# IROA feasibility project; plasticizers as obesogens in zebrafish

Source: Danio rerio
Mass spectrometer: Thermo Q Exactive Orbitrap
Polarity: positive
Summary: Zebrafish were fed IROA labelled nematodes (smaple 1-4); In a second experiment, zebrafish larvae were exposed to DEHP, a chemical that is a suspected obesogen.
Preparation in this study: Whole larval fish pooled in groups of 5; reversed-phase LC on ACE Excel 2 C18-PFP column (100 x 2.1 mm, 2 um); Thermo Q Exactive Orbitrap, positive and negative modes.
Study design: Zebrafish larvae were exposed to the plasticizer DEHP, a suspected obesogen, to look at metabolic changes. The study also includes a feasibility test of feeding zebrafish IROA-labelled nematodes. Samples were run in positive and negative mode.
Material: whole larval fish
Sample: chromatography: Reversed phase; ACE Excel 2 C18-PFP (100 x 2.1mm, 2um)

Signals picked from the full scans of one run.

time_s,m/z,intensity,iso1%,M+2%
5,178.990,4.3e4,-,-
5,143.040,2.0e5,-,-
6,136.062,4.1e4,-,-
6,100.050,4.5e4,-,-
7,172.977,9.5e4,-,-
7,84.045,8.6e4,-,-
7,86.060,5.1e4,-,-
7,190.993,5.0e4,-,-
7,80.050,4.2e4,-,-
7,93.021,6.6e4,-,-
7,114.073,5.4e4,-,-
8,101.034,1.0e5,-,-
8,86.035,6.6e4,-,-
9,94.005,2.5e5,-,-
9,102.055,1.1e5,-,-
9,113.034,7.2e4,-,-
10,161.969,1.2e5,-,-
10,96.002,8.4e4,-,-
10,87.044,9.5e4,-,-
10,117.055,4.3e4,-,-
11,88.039,1.2e5,-,-
11,101.059,1.1e5,-,-
11,113.060,4.9e4,-,-
11,186.956,1.9e5,-,-
11,115.075,1.0e5,-,-
11,148.039,7.6e4,-,-
11,114.971,6.9e4,-,-
13,200.996,8.0e4,-,-
14,129.091,4.6e4,-,-
17,152.947,4.9e4,17,-
17,127.967,6.6e4,-,-
17,129.963,4.4e4,-,-
17,104.034,4.2e4,-,-
18,119.081,1.6e5,6,-
18,177.980,5.4e4,-,-
18,157.973,7.8e4,-,-
18,120.077,7.7e4,-,-
18,100.039,1.3e5,10,-
18,118.050,5.3e4,-,-
21,116.053,2.5e5,-,-
22,193.989,9.5e4,-,-
25,90.976,1.1e5,-,-
29,83.022,2.4e5,-,-
30,167.977,8.0e4,-,-
33,98.984,2.5e5,-,-
33,125.002,3.4e5,-,-
33,97.008,3.0e5,-,-
33,198.001,1.8e5,-,-
33,174.984,1.2e5,-,-
33,152.997,1.1e5,-,-
33,141.978,8.8e4,-,-
33,166.029,7.6e4,-,-
33,171.034,6.9e4,-,-
33,88.981,5.9e4,-,-
33,124.019,4.3e4,-,-
33,121.072,4.2e4,-,-
34,161.050,1.4e5,-,-
34,138.034,1.1e5,-,-
34,172.018,1.1e5,-,-
34,199.029,8.2e4,-,-
34,144.023,8.0e4,-,-
34,116.966,6.6e4,-,-
34,134.003,6.2e4,-,-
34,201.992,6.0e4,-,-
34,106.008,9.0e4,-,-
34,140.982,5.9e4,-,-
34,134.986,2.3e5,-,-
34,184.969,9.8e4,-,-
34,116.976,7.0e4,-,-
34,207.985,1.4e5,-,-
35,149.023,8.2e4,-,-
35,138.986,7.1e4,-,-
35,70.979,6.0e4,-,-
35,154.941,5.6e4,-,-
35,181.987,5.2e4,-,-
35,136.931,4.9e4,-,-
35,303.026,4.6e4,-,-
35,94.530,4.5e4,-,-
35,215.993,2.4e5,-,-
35,89.035,1.6e5,-,-
35,140.961,8.5e4,-,-
35,80.016,8.1e4,-,-
35,208.954,7.6e4,-,-
35,104.523,6.4e4,-,-
35,114.497,5.7e4,-,-
35,93.513,5.0e4,-,-
35,136.008,3.6e5,-,-
35,82.022,2.7e5,-,-
35,155.030,1.9e5,-,-
35,217.988,1.9e5,-,-
35,139.527,1.3e5,-,-
35,231.970,1.3e5,-,-
35,179.991,1.1e5,-,-
35,261.005,8.6e4,-,-
35,79.516,8.1e4,-,-
35,137.007,7.3e4,-,-
35,140.002,6.5e4,-,-
35,92.024,6.5e4,-,-
35,100.533,5.5e4,-,-
35,140.029,5.3e4,-,-
35,132.489,5.0e4,-,-
35,107.476,4.4e4,-,-
35,218.983,3.5e5,-,-
35,257.976,3.2e5,-,-
35,84.038,3.0e5,-,-
35,94.545,2.7e5,-,-
35,223.989,2.3e5,20,-
35,97.534,2.0e5,-,-
35,99.003,2.0e5,-,-
35,97.029,1.9e5,-,-
35,127.003,1.9e5,-,-
35,102.536,1.8e5,-,-
35,177.957,1.8e5,-,-
35,89.545,1.7e5,-,-
35,92.043,1.4e5,-,-
35,147.516,1.3e5,-,-
35,101.025,1.3e5,-,-
35,170.040,1.3e5,-,-
35,126.998,1.2e5,-,-
35,123.013,1.2e5,-,-
35,117.990,1.1e5,-,-
35,72.009,1.1e5,-,-
35,265.014,1.1e5,21,-
35,141.006,1.0e5,-,-
35,260.010,9.7e4,-,-
35,124.500,9.0e4,-,-
35,106.539,8.8e4,-,-
35,133.983,8.2e4,-,-
35,102.518,8.0e4,-,-
35,100.529,7.5e4,-,-
35,98.471,7.5e4,-,-
35,80.034,7.4e4,-,-
35,93.024,6.7e4,-,-
35,115.495,6.3e4,-,-
35,93.016,6.1e4,-,-
35,134.991,6.0e4,-,-
35,126.983,6.0e4,-,-
35,131.480,5.9e4,-,-
35,133.976,5.6e4,-,-
35,88.537,4.7e4,-,-
35,170.961,4.7e4,-,-
35,116.001,4.7e4,-,-
35,281.943,4.7e4,-,-
35,80.988,4.4e4,-,-
35,192.061,4.4e4,-,-
35,263.945,4.4e4,-,-
35,123.040,3.6e5,5,16
35,104.008,3.0e5,-,-
35,144.992,2.7e5,-,-
35,111.039,2.6e5,-,-
35,195.025,2.4e5,21,8
35,114.987,2.4e5,-,-
35,84.011,2.2e5,-,-
35,142.035,2.2e5,-,-
35,92.541,2.1e5,-,-
35,147.025,2.1e5,-,-
35,142.989,2.0e5,-,-
35,198.940,1.9e5,-,-
35,233.967,1.8e5,-,-
35,172.009,1.7e5,-,-
35,88.521,1.5e5,-,-
35,200.972,1.4e5,16,-
35,108.536,1.3e5,-,-
35,118.035,1.3e5,12,-
35,165.050,1.3e5,-,-
35,146.508,1.2e5,-,-
35,70.979,1.2e5,-,-
35,219.984,1.1e5,-,-
35,163.045,1.1e5,-,-
35,187.056,1.1e5,-,-
35,220.981,1.1e5,-,-
35,210.950,8.9e4,-,-
35,190.002,8.7e4,-,-
35,86.026,7.9e4,-,-
35,105.963,7.8e4,-,-
35,170.029,7.6e4,-,-
35,154.497,7.6e4,-,-
35,224.956,7.3e4,-,-
35,171.006,7.1e4,-,-
35,203.034,6.6e4,-,-
35,108.987,6.4e4,-,-
35,102.532,6.2e4,-,-
35,273.953,5.8e4,-,-
35,96.526,5.6e4,-,-
35,130.997,5.3e4,-,-
35,262.007,4.9e4,-,-
35,141.050,4.8e4,-,-
35,199.927,4.8e4,-,-
35,89.465,4.7e4,-,-
35,265.929,4.5e4,-,-
35,115.988,4.5e4,-,-
35,119.014,4.5e4,-,-
35,130.492,4.4e4,-,-
36,167.963,3.2e5,-,-
36,118.984,3.2e5,14,67
36,214.917,3.0e5,-,-
36,91.524,3.0e5,-,-
36,95.044,2.9e5,-,-
36,101.527,2.5e5,-,-
36,185.023,2.4e5,-,-
36,88.525,2.0e5,-,-
36,70.514,1.9e5,-,-
36,232.928,1.8e5,-,-
36,234.961,1.6e5,27,-
36,169.960,1.6e5,-,-
36,114.004,1.6e5,-,-
36,74.531,1.5e5,-,-
36,255.944,1.5e5,-,-
36,74.032,1.3e5,-,-
36,173.030,1.2e5,-,-
36,171.959,1.1e5,-,-
36,92.040,9.8e4,-,-
36,128.520,7.6e4,-,-
36,182.902,6.8e4,-,-
36,192.940,6.4e4,-,-
36,139.497,6.3e4,-,-
36,118.484,5.6e4,-,-
36,97.526,5.5e4,-,-
36,279.910,4.9e4,-,-
36,244.946,4.7e4,-,-
36,123.008,4.6e4,-,-
36,176.980,4.2e4,-,-
36,71.029,2.5e5,-,-
36,100.029,2.2e5,-,-
36,97.991,1.5e5,-,-
36,147.989,1.4e5,-,-
36,119.001,1.1e5,-,-
36,94.521,1.0e5,-,-
36,151.994,7.6e4,-,-
36,259.974,4.7e4,-,-
36,235.951,4.2e4,-,-
36,136.509,6.9e4,-,-
36,164.040,6.5e4,-,-
36,169.976,1.8e5,-,-
36,211.002,1.3e5,-,-
36,104.030,6.2e4,-,-
36,84.035,5.2e4,-,-
36,95.031,5.1e4,-,-
36,186.018,4.9e4,-,-
36,187.986,1.4e5,-,-
36,195.968,1.1e5,-,-
37,98.984,1.9e5,-,-
38,173.997,1.4e5,-,-
38,163.107,7.6e4,-,-
38,163.084,6.1e4,-,-
38,70.065,5.9e4,-,-
38,215.087,5.2e4,-,-
38,170.505,4.4e4,-,-
38,217.049,4.4e4,-,-
38,201.993,3.2e5,6,-
38,84.081,2.1e5,-,-
38,129.102,2.1e5,-,-
38,148.110,1.6e5,-,-
38,231.065,1.2e5,-,-
38,124.015,5.5e4,-,-
38,253.047,6.2e4,-,-
38,204.956,5.2e4,-,-
38,124.037,5.2e4,-,-
38,152.947,2.9e5,-,-
38,220.935,2.6e5,-,-
38,177.061,2.5e5,-,-
38,288.921,1.7e5,-,-
38,327.051,1.5e5,-,-
38,170.957,9.9e4,-,-
38,245.048,5.7e4,-,-
38,356.908,5.3e4,-,-
38,80.948,5.2e4,-,-
38,195.979,4.6e4,-,-
38,313.036,4.6e4,-,-
38,194.945,4.5e4,-,-
39,343.024,2.1e5,-,-
39,193.034,2.0e5,-,-
39,294.938,2.0e5,-,-
39,304.896,1.9e5,-,-
39,171.053,1.7e5,-,-
39,362.925,1.6e5,-,-
39,134.966,7.2e4,-,-
39,96.922,7.0e4,-,-
39,261.021,5.7e4,-,-
39,440.870,5.7e4,-,-
39,329.009,5.6e4,-,-
39,446.885,2.3e5,-,-
39,530.847,1.4e5,-,-
39,358.999,1.3e5,-,-
39,598.838,9.7e4,-,-
39,514.876,8.9e4,-,-
39,291.012,8.1e4,-,-
39,156.948,7.4e4,-,-
39,682.799,6.4e4,-,-
39,232.896,6.2e4,-,-
39,209.009,5.6e4,-,-
39,750.781,5.5e4,-,-
39,582.860,5.3e4,-,-
39,188.896,5.1e4,-,-
39,494.972,4.8e4,-,-
39,228.909,4.5e4,-,-
39,223.024,2.3e5,-,-
39,426.821,2.1e5,-,-
39,494.810,1.9e5,-,-
39,546.822,1.8e5,-,-
39,208.883,1.7e5,-,-
39,320.868,1.4e5,-,-
39,98.000,1.3e5,-,-
39,292.845,1.3e5,-,-
39,236.908,1.3e5,-,-
39,614.809,1.1e5,-,-
39,562.794,1.0e5,-,-
39,150.940,9.5e4,-,-
39,344.857,9.5e4,-,-
39,172.922,9.3e4,-,-
39,480.831,9.3e4,-,-
39,630.783,8.2e4,-,-
39,126.920,7.6e4,-,-
39,496.806,7.5e4,-,-
39,190.059,6.9e4,-,-
39,98.996,6.6e4,-,-
39,666.823,6.6e4,-,-
39,510.784,6.1e4,-,-
39,456.842,5.9e4,-,-
39,374.972,5.8e4,-,-
39,388.855,5.8e4,-,-
39,264.844,5.6e4,-,-
39,248.870,5.5e4,-,-
39,698.770,5.3e4,-,-
39,766.758,4.9e4,-,-
39,360.832,4.2e4,-,-
39,79.990,2.8e5,-,-
39,112.895,1.7e5,-,-
39,358.834,1.4e5,-,-
39,114.893,7.8e4,-,-
39,419.975,6.5e4,-,-
39,336.842,6.0e4,-,-
39,428.819,5.8e4,-,-
39,571.926,5.7e4,-,-
39,252.881,5.7e4,-,-
39,166.914,4.9e4,-,-
40,284.001,2.9e5,-,-
40,351.988,2.4e5,8,-
40,367.962,2.3e5,-,-
40,299.975,2.0e5,-,-
40,268.027,1.7e5,-,-
40,336.013,8.7e4,-,-
40,435.952,7.4e4,-,-
40,315.948,7.1e4,-,-
40,503.939,6.9e4,-,-
40,383.935,6.5e4,-,-
40,451.922,4.3e4,-,-
40,240.029,1.6e5,20,-
40,287.925,8.3e4,-,-
40,271.950,7.0e4,-,-
40,180.894,6.6e4,-,-
40,262.010,6.5e4,-,-
40,261.051,5.6e4,-,-
40,196.868,5.5e4,-,-
40,277.984,4.3e4,-,-
40,165.987,2.2e5,-,-
40,151.951,2.1e5,-,-
40,135.977,2.0e5,-,-
40,150.014,1.9e5,-,-
40,120.003,1.9e5,-,-
40,180.903,1.7e5,-,-
40,196.877,1.3e5,-,-
40,224.057,1.2e5,-,-
40,201.964,1.2e5,-,-
40,185.990,8.6e4,-,-
40,142.938,6.4e4,-,-
40,309.164,5.8e4,-,-
40,277.077,5.7e4,-,-
40,293.051,5.5e4,-,-
40,217.937,5.2e4,-,-
40,170.032,4.3e4,-,-
40,235.057,3.1e5,-,-
40,179.982,2.9e5,-,-
40,181.961,1.8e5,-,-
40,251.030,1.7e5,-,-
40,290.905,1.3e5,-,-
40,199.083,9.3e4,-,-
40,219.082,9.2e4,-,-
40,219.026,8.0e4,-,-
40,164.929,7.6e4,-,-
40,190.003,5.5e4,-,-
40,368.881,4.6e4,-,-
40,159.992,4.2e4,-,-
40,142.948,3.3e5,-,-
40,174.895,2.7e5,-,-
40,154.058,2.6e5,-,-
40,208.083,2.0e5,-,-
40,298.992,1.6e5,-,-
40,129.014,9.1e4,-,-
40,271.059,8.6e4,-,-
40,352.907,5.8e4,-,-
41,283.018,2.6e5,-,-
41,145.487,1.7e5,-,-
41,82.052,1.7e5,-,-
41,163.063,1.5e5,-,-
41,171.017,1.3e5,-,-
41,129.576,1.1e5,-,-
41,175.471,9.4e4,-,-
41,133.544,8.3e4,-,-
41,206.082,6.9e4,-,-
